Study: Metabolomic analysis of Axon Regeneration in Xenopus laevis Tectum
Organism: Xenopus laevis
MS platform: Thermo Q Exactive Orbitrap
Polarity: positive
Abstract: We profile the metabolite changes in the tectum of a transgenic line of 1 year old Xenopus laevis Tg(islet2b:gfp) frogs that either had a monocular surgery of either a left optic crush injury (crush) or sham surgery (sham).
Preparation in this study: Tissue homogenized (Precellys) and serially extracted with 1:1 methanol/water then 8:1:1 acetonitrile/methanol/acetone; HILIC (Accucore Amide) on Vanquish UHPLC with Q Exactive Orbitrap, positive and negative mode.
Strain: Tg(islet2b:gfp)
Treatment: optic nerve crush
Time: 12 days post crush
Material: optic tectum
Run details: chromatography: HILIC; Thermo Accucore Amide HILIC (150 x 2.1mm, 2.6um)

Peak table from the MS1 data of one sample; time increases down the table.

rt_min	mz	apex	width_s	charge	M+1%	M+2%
2.37	95.0606	4.9e5	3	-	-	-
2.37	388.3924	4.9e5	13	-	-	-
2.37	332.3402	4.8e5	9	-	-	-
2.37	761.3908	4.3e5	7	1	40	-
2.37	566.3436	3.9e5	14	-	-	-
2.37	282.3146	3.7e5	8	-	-	-
2.37	318.2911	3.6e5	14	-	-	-
2.37	326.3771	3.0e5	9	1	20	-
2.37	488.3563	2.9e5	9	1	34	-
2.37	597.3377	2.7e5	6	-	-	-
2.37	121.0161	2.6e5	4	-	-	-
2.37	368.4238	2.3e5	13	-	-	-
2.37	522.3176	2.2e5	14	-	-	-
2.37	454.2114	2.1e5	6	-	-	-
2.37	376.3559	2.1e5	9	1	30	-
2.37	106.0458	1.9e5	4	-	-	-
2.37	87.1001	1.9e5	6	-	-	-
2.37	641.3639	1.9e5	7	-	-	-
2.37	228.2679	1.8e5	14	-	-	-
2.37	553.3118	1.8e5	6	1	33	-
2.37	342.3356	1.6e5	3	-	-	-
2.37	631.2989	1.6e5	6	-	-	-
2.37	685.3901	1.5e5	4	1	52	-
2.37	742.4473	1.5e5	13	1	57	-
2.37	675.3249	1.4e5	3	-	-	-
2.37	587.2732	1.3e5	6	1	49	32
2.37	270.3145	1.3e5	9	-	-	-
2.37	444.3304	1.3e5	9	-	-	-
2.37	581.3641	1.3e5	6	-	-	-
2.37	314.3043	1.3e5	7	-	-	-
2.37	115.1229	1.3e5	8	-	-	-
2.37	430.2632	1.3e5	6	-	-	-
2.37	371.0911	1.2e5	7	-	-	-
2.37	451.1924	1.2e5	9	-	-	-
2.37	407.1664	1.1e5	8	-	-	-
2.37	284.3386	1.1e5	21	-	-	-
2.37	301.3285	1.1e5	13	-	-	-
2.37	284.3233	1.1e5	5	-	-	-
2.37	752.5129	1.0e5	7	-	-	-
2.37	168.1571	1.0e5	7	-	-	-
2.37	340.3200	9.5e4	5	-	-	-
2.37	509.2859	9.4e4	8	-	-	-
2.37	504.2998	9.2e4	7	-	-	-
2.37	285.3271	9.1e4	8	-	-	-
2.37	162.1272	8.9e4	13	-	-	-
2.37	363.1400	8.5e4	9	-	-	-
2.47	102.0914	8.3e5	3	-	-	-
2.47	86.0967	8.1e5	3	-	-	-
2.49	261.1301	1.1e6	4	1	8	-
2.49	263.0881	1.1e6	4	1	18	-
2.49	300.3251	1.1e6	4	1	19	-
2.49	349.1821	1.1e6	4	1	13	-
2.49	541.2604	1.1e6	4	1	21	-
2.49	318.2781	1.1e6	4	1	21	18
2.49	233.2005	9.9e5	4	1	15	-
2.49	629.3127	9.5e5	4	1	28	-
2.49	585.2866	8.9e5	4	1	30	-
2.49	717.3648	8.8e5	4	1	30	-
2.49	91.0544	8.7e5	4	-	-	-
2.49	95.0607	8.6e5	4	-	-	-
2.49	761.3909	8.6e5	4	1	35	-
2.49	393.2081	8.5e5	4	1	18	-
2.49	353.1442	8.4e5	4	1	32	-
2.49	203.1749	8.4e5	4	-	-	-
2.49	217.1041	8.3e5	4	-	-	-
2.49	282.3147	8.2e5	4	-	-	-
2.49	673.3389	8.1e5	4	1	34	-
2.49	376.3561	8.0e5	4	1	26	-
2.49	100.1123	7.9e5	4	-	-	-
2.49	388.3196	7.7e5	4	1	29	-
2.49	437.2343	7.6e5	4	1	17	-
2.49	272.2575	7.5e5	4	1	20	-
2.49	321.1301	7.4e5	4	1	13	-
2.49	352.1812	7.1e5	4	1	23	-
2.49	298.1851	7.1e5	4	1	10	-
2.49	328.2319	6.7e5	4	1	13	12
2.49	256.1746	6.7e5	4	-	-	-
2.49	318.2911	6.5e5	4	1	19	30
2.49	481.2604	6.5e5	4	1	19	-
2.49	388.3925	6.4e5	4	1	32	-
2.49	118.1226	6.3e5	4	-	-	-
2.49	620.4349	6.2e5	4	1	29	12
2.49	81.0452	6.2e5	4	-	-	-
2.49	330.3144	6.1e5	4	1	31	46
2.49	576.4087	5.9e5	4	1	35	-
2.49	532.3826	5.8e5	4	1	36	-
2.49	242.2835	5.6e5	4	1	19	-
2.49	362.2465	5.5e5	4	1	21	-
2.49	87.1002	5.5e5	3	-	-	-
2.49	118.0862	5.3e5	4	-	-	-
2.49	701.3907	5.2e5	4	1	34	-
2.49	177.0878	5.2e5	4	-	-	-
2.49	125.1072	5.1e5	4	1	2	-
2.49	368.4239	5.0e5	4	1	25	-
2.49	87.0921	4.9e5	4	-	-	-
2.49	326.2162	4.7e5	4	1	16	-
2.49	805.4170	4.7e5	4	1	44	-
2.49	205.0789	4.6e5	4	-	-	-
2.49	277.1132	4.6e5	4	1	22	-
2.49	372.2579	4.5e5	4	1	16	-
2.49	326.3771	4.5e5	4	1	20	-
2.49	324.1501	4.4e5	4	1	23	-
2.49	525.2865	4.4e5	4	1	26	-
2.49	277.1040	4.4e5	5	-	-	-
2.49	273.1664	4.4e5	4	-	-	-
2.49	228.2679	4.4e5	4	1	16	-
2.49	366.2910	4.3e5	4	1	20	28
2.49	141.1383	4.3e5	4	-	-	-
2.49	613.3385	4.3e5	4	1	28	-
2.49	610.3698	4.3e5	4	1	26	24
2.49	103.0949	4.2e5	3	-	-	-
2.49	132.0030	4.2e5	4	-	-	-
2.49	657.3647	4.1e5	4	1	28	-
2.49	566.3436	4.1e5	4	1	32	35
2.49	488.3566	4.0e5	4	1	20	-
2.49	123.0790	3.9e5	4	-	-	-
2.49	654.3958	3.9e5	4	1	23	17
2.49	569.3125	3.9e5	4	1	30	-
2.49	102.1279	3.8e5	4	-	-	-
2.49	69.0453	3.8e5	4	-	-	-
2.49	303.1405	3.8e5	4	-	-	-
2.49	390.3353	3.8e5	4	1	24	-
2.49	146.0185	3.8e5	4	-	-	-
2.49	342.3357	3.7e5	4	-	-	-
2.49	116.1070	3.7e5	4	-	-	-
2.49	298.3459	3.6e5	4	-	-	-
2.49	139.1226	3.6e5	4	-	-	-
2.49	597.3381	3.6e5	4	-	-	-
2.49	416.2840	3.5e5	4	1	20	-
2.49	132.1017	3.3e5	5	-	-	-
2.49	119.0841	3.3e5	4	-	-	-
2.49	664.4608	3.2e5	4	1	41	-
2.49	745.4166	3.2e5	4	1	48	-
2.49	121.0162	3.1e5	6	-	-	-
2.49	698.4219	3.1e5	4	1	49	25
2.49	212.1486	2.9e5	4	-	-	-
2.49	789.4428	2.9e5	4	-	-	-
2.49	708.4872	2.8e5	4	1	31	-
2.49	308.2421	2.8e5	4	-	-	-
2.49	553.3119	2.8e5	4	-	-	-
2.49	402.3719	2.7e5	4	-	-	-
2.49	270.3146	2.7e5	4	-	-	-
2.49	312.3614	2.6e5	4	1	26	-
2.49	91.0535	2.6e5	4	-	-	-
2.49	522.3177	2.5e5	4	-	-	-
2.49	641.3642	2.4e5	4	-	-	-
2.49	121.9743	2.4e5	7	-	-	-
2.49	319.1143	2.3e5	4	-	-	-
2.49	276.2678	2.3e5	4	-	-	-
2.49	587.2731	2.3e5	6	-	-	-
2.49	144.9818	2.3e5	4	-	-	-
2.49	371.0912	2.3e5	4	-	-	-
2.49	130.1588	2.3e5	4	-	-	-
2.49	333.3228	2.2e5	4	-	-	-
2.49	153.1383	2.2e5	4	-	-	-
2.49	195.1222	2.2e5	4	-	-	-
2.49	239.1481	2.1e5	4	-	-	-
2.49	196.2054	2.1e5	4	-	-	-
2.49	631.2993	2.1e5	4	-	-	-
2.49	314.3043	2.1e5	4	-	-	-
2.49	215.1248	2.0e5	4	-	-	-
2.49	451.1925	2.0e5	4	-	-	-
2.49	340.3925	1.9e5	4	-	-	-
2.49	111.0917	1.9e5	4	-	-	-
2.49	81.9883	1.9e5	6	-	-	-
2.49	342.2109	1.9e5	4	-	-	-
2.49	208.1174	1.9e5	4	-	-	-
2.49	386.2371	1.8e5	5	-	-	-
2.49	742.4476	1.8e5	4	-	-	-
2.49	134.0960	1.8e5	4	-	-	-
2.49	460.3100	1.8e5	4	-	-	-
2.49	430.2635	1.8e5	4	-	-	-
2.49	414.1463	1.8e5	4	-	-	-
2.49	493.3119	1.7e5	4	-	-	-
2.49	285.3272	1.7e5	4	-	-	-
2.49	302.2833	1.7e5	4	-	-	-
2.49	312.2885	1.7e5	4	-	-	-
2.49	444.3304	1.7e5	4	-	-	-
2.49	675.3247	1.6e5	4	-	-	-
2.49	272.2938	1.6e5	4	-	-	-
2.49	313.1976	1.6e5	4	-	-	-
2.49	102.0552	1.6e5	5	-	-	-
2.49	180.0585	1.6e5	3	-	-	-
2.49	340.3201	1.6e5	4	-	-	-
2.49	537.3379	1.5e5	4	-	-	-
2.49	182.1899	1.5e5	4	-	-	-
2.49	313.3202	1.5e5	4	-	-	-
2.49	233.0779	1.5e5	4	-	-	-
2.49	296.2938	1.5e5	7	-	-	-
2.49	270.2784	1.5e5	4	-	-	-
2.49	331.2079	1.5e5	4	-	-	-
2.49	101.1075	1.4e5	5	-	-	-
2.49	752.5131	1.4e5	5	1	45	-
2.49	504.3360	1.4e5	4	-	-	-
2.49	133.0758	1.4e5	6	-	-	-
2.49	543.2469	1.4e5	4	-	-	-
2.49	162.1270	1.4e5	4	-	-	-
2.49	474.2896	1.4e5	4	-	-	-
2.49	127.1228	1.3e5	4	-	-	-
2.49	338.2597	1.3e5	4	-	-	-
2.49	368.3509	1.3e5	5	-	-	-
2.49	283.1741	1.3e5	6	-	-	-
2.49	358.3457	1.3e5	4	-	-	-
2.49	195.1487	1.2e5	4	-	-	-
2.49	478.2914	1.2e5	4	-	-	-
2.49	251.1845	1.2e5	4	-	-	-
2.49	650.3936	1.2e5	4	-	-	-
2.49	271.2735	1.2e5	4	-	-	-
2.49	729.4168	1.2e5	7	-	-	-
2.49	562.3416	1.1e5	4	-	-	-
2.49	198.0972	1.1e5	4	-	-	-
2.49	468.3880	1.1e5	4	-	-	-
2.49	518.3156	1.1e5	4	-	-	-
2.49	606.3676	1.1e5	4	-	-	-
2.49	372.2422	1.1e5	9	-	-	-
2.49	77.3809	1.0e5	3	-	-	-
2.49	421.3158	1.0e5	5	-	-	-
2.49	330.1990	1.0e5	4	-	-	-
2.49	786.4735	1.0e5	4	-	-	-
2.49	548.3626	1.0e5	4	-	-	-
2.49	114.1277	1.0e5	4	-	-	-
2.49	472.3617	1.0e5	4	-	-	-
2.49	268.2108	1.0e5	4	-	-	-
2.49	478.3200	9.7e4	4	-	-	-
2.49	636.4147	9.7e4	6	-	-	-
2.49	482.4036	9.7e4	4	-	-	-
2.49	391.1924	9.6e4	4	-	-	-
2.49	299.3048	9.6e4	4	-	-	-
2.49	394.3222	9.5e4	5	-	-	-
2.49	796.5396	9.5e4	4	-	-	-
2.49	625.3905	9.4e4	4	-	-	-
2.49	556.4400	9.4e4	5	-	-	-
2.49	361.3595	9.4e4	4	-	-	-
2.49	71.0820	9.4e4	4	-	-	-
2.49	768.4923	9.4e4	4	-	-	-
2.49	615.3257	9.3e4	7	-	-	-
2.49	166.0719	9.3e4	4	-	-	-
2.49	336.2730	9.2e4	9	-	-	-
2.49	516.3878	9.1e4	4	-	-	-
2.49	213.2319	8.9e4	4	-	-	-
2.49	581.3640	8.8e4	4	-	-	-
2.49	773.4426	8.8e4	6	-	-	-
2.49	719.3507	8.7e4	4	-	-	-
2.49	200.2367	8.7e4	4	-	-	-
2.49	380.2702	8.7e4	4	-	-	-
2.49	358.2266	8.7e4	5	-	-	-
2.49	158.1536	8.7e4	5	-	-	-
2.49	680.4405	8.4e4	4	-	-	-
2.49	372.2218	8.4e4	9	-	-	-
2.49	405.0523	8.3e4	5	-	-	-
2.49	82.2726	8.3e4	4	-	-	-
2.49	724.4660	8.2e4	4	-	-	-
2.51	137.0454	4.8e5	8	-	-	-
2.58	298.3094	1.1e6	5	-	-	-
2.58	279.0924	9.7e5	4	1	23	-
2.58	352.1812	5.4e5	4	1	22	-
2.58	300.3250	5.3e5	5	-	-	-
2.58	388.3195	4.5e5	5	1	30	-
2.58	376.3560	4.4e5	4	-	-	-
2.58	324.1500	4.0e5	4	1	29	-
2.58	272.0993	3.7e5	4	1	10	-
2.58	390.3351	3.4e5	5	-	-	-
2.58	91.0544	3.4e5	4	-	-	-
2.58	332.3229	2.9e5	6	-	-	-
2.58	228.2678	2.6e5	5	-	-	-
2.58	167.1538	2.6e5	5	-	-	-
2.58	240.1797	2.6e5	5	-	-	-
2.58	332.3404	2.3e5	6	-	-	-
2.58	497.2340	2.0e5	5	1	20	-
2.58	805.4166	1.9e5	5	-	-	-
2.58	261.1299	1.8e5	5	-	-	-
2.58	836.5194	1.7e5	5	-	-	-
2.58	541.2601	1.4e5	5	-	-	-
2.58	319.2814	1.3e5	4	-	-	-
2.58	81.0451	1.3e5	4	-	-	-
2.58	300.2886	1.3e5	4	1	17	-
2.58	236.1498	1.3e5	5	-	-	-
2.58	285.2891	1.2e5	4	-	-	-
2.58	320.2883	1.1e5	4	-	-	-
2.58	296.2421	1.1e5	5	-	-	-
2.58	320.2936	1.1e5	5	-	-	-
2.58	210.1344	1.1e5	5	-	-	-
2.58	299.3047	1.0e5	5	-	-	-
2.58	239.1481	1.0e5	6	-	-	-
2.58	250.2005	1.0e5	4	-	-	-
2.58	376.3471	9.0e4	4	-	-	-
2.58	330.1989	8.7e4	5	-	-	-
2.59	146.1171	4.0e5	4	-	-	-
2.59	175.0012	3.0e5	4	-	-	-
2.59	217.1040	1.7e5	4	-	-	-
2.59	118.0862	1.4e5	5	-	-	-
2.59	203.1748	1.1e5	5	-	-	-
2.72	118.0861	1.5e5	4	-	-	-
2.75	178.0719	1.2e6	4	1	5	-
2.75	233.2005	1.1e6	4	1	11	-
2.75	608.3831	1.1e6	5	-	-	-
2.75	318.2912	9.9e5	4	1	16	34
2.75	167.1538	9.4e5	5	1	9	-
2.75	305.1561	9.3e5	5	1	10	-
2.75	119.0854	9.0e5	4	1	10	-
2.75	318.2781	8.5e5	5	1	22	-
2.75	872.5394	8.1e5	4	1	41	9
2.75	390.3353	8.0e5	4	1	26	-
2.75	272.2575	7.9e5	4	1	17	-
2.75	453.2082	7.8e5	5	1	20	-
2.75	365.1561	7.7e5	5	1	16	-
2.75	263.0881	7.4e5	4	1	18	-
2.75	261.1301	7.3e5	5	-	-	-
2.75	409.1822	7.3e5	5	1	20	-
2.75	256.1746	7.2e5	5	1	9	-
2.75	423.2736	6.9e5	4	2	29	-
2.75	388.3197	6.7e5	4	1	29	-
2.75	376.3561	6.6e5	5	1	29	-
2.75	282.3147	6.6e5	5	1	15	-
2.75	228.2680	6.4e5	4	1	16	-
2.75	497.2343	6.0e5	5	1	26	-
2.75	349.1821	5.9e5	5	1	18	-
2.75	217.1041	5.9e5	5	-	-	-
2.75	353.1441	5.9e5	5	1	32	-
2.75	125.1072	5.7e5	5	1	11	-
2.75	88.1124	5.6e5	4	-	-	-
2.75	352.1813	5.6e5	4	1	27	-
2.75	620.4348	5.4e5	5	1	29	-
2.75	541.2605	5.4e5	5	1	23	-
2.75	805.4171	5.3e5	5	1	32	-
2.75	393.2081	5.2e5	5	1	15	-
2.75	91.0544	5.1e5	4	1	14	-
2.75	200.0537	5.1e5	4	-	-	-
2.75	321.1300	5.0e5	5	1	13	-
2.75	242.2835	5.0e5	4	1	12	-
2.75	576.4087	5.0e5	5	1	28	-
2.75	298.1851	4.9e5	5	1	14	-
2.75	324.1501	4.9e5	5	1	21	-
2.75	79.9902	4.9e5	6	-	-	-
2.75	532.3826	4.8e5	5	1	27	-
2.75	118.1226	4.8e5	5	-	-	-
2.75	203.1749	4.6e5	4	-	-	-
2.75	273.0835	4.5e5	5	-	-	-
2.75	585.2866	4.5e5	5	1	21	-
2.75	330.3145	4.3e5	4	1	23	31
2.75	81.0452	4.2e5	4	-	-	-
2.75	326.3772	4.2e5	5	1	20	-
2.75	123.0790	4.2e5	4	-	-	-
2.75	849.4429	4.0e5	5	1	51	-
2.75	761.3909	3.9e5	5	1	35	-
2.75	368.4239	3.8e5	5	1	32	-
2.75	132.1017	3.8e5	5	-	-	-
2.75	141.1382	3.8e5	4	-	-	-
2.75	717.3647	3.7e5	5	1	32	-
2.75	328.2319	3.7e5	4	1	15	18
2.75	139.1226	3.6e5	4	-	-	-
2.75	664.4609	3.5e5	5	1	30	-
2.75	629.3126	3.5e5	5	1	34	-
2.75	272.2939	3.4e5	4	-	-	-
2.75	437.2343	3.3e5	5	1	25	-
2.75	205.0789	3.3e5	5	-	-	-
2.75	314.3043	3.3e5	4	1	24	-
2.75	240.1798	3.3e5	4	-	-	-
2.75	673.3389	3.2e5	5	1	29	-
2.75	272.0995	3.2e5	4	-	-	-
2.75	95.0607	3.1e5	5	-	-	-
2.75	273.1664	3.1e5	5	-	-	-
2.75	388.3924	3.1e5	5	1	25	-
2.75	116.1070	3.1e5	4	-	-	-
2.75	488.3565	3.0e5	4	1	32	-
2.75	366.2910	2.9e5	5	1	22	28
2.75	312.3615	2.8e5	4	1	27	-
2.75	610.3697	2.8e5	5	1	35	25
2.75	277.1132	2.7e5	5	-	-	-
2.75	196.2054	2.7e5	4	-	-	-
2.75	708.4870	2.7e5	5	1	40	-
2.75	342.3357	2.7e5	4	-	-	-
2.75	277.1040	2.6e5	6	-	-	-
2.75	481.2605	2.6e5	5	1	19	-
2.75	195.0984	2.6e5	4	-	-	-
2.75	313.3202	2.6e5	4	-	-	-
2.75	212.1486	2.6e5	5	-	-	-
2.75	236.1499	2.5e5	4	-	-	-
2.75	286.3094	2.5e5	4	-	-	-
2.75	654.3956	2.5e5	5	1	33	25
2.75	566.3436	2.4e5	5	1	35	28
2.75	789.4427	2.4e5	5	1	35	-
2.75	833.4692	2.4e5	4	1	37	-
2.75	308.2421	2.4e5	5	-	-	-
2.75	299.3049	2.4e5	4	-	-	-
2.75	597.3380	2.3e5	4	-	-	-
2.75	445.2866	2.3e5	4	2	45	-
2.75	271.2735	2.2e5	4	-	-	-
2.75	270.2784	2.2e5	6	-	-	-
2.75	270.3146	2.2e5	5	-	-	-
2.75	312.2886	2.2e5	4	-	-	-
2.75	69.0453	2.2e5	4	-	-	-
2.75	195.1222	2.1e5	4	-	-	-
2.75	569.3126	2.1e5	5	1	25	-
2.75	210.1345	2.1e5	4	-	-	-
2.75	285.2892	2.1e5	4	-	-	-
2.75	288.2887	2.0e5	4	-	-	-
2.75	239.1482	2.0e5	5	-	-	-
2.75	326.2162	2.0e5	5	-	-	-
2.75	195.1487	2.0e5	4	-	-	-
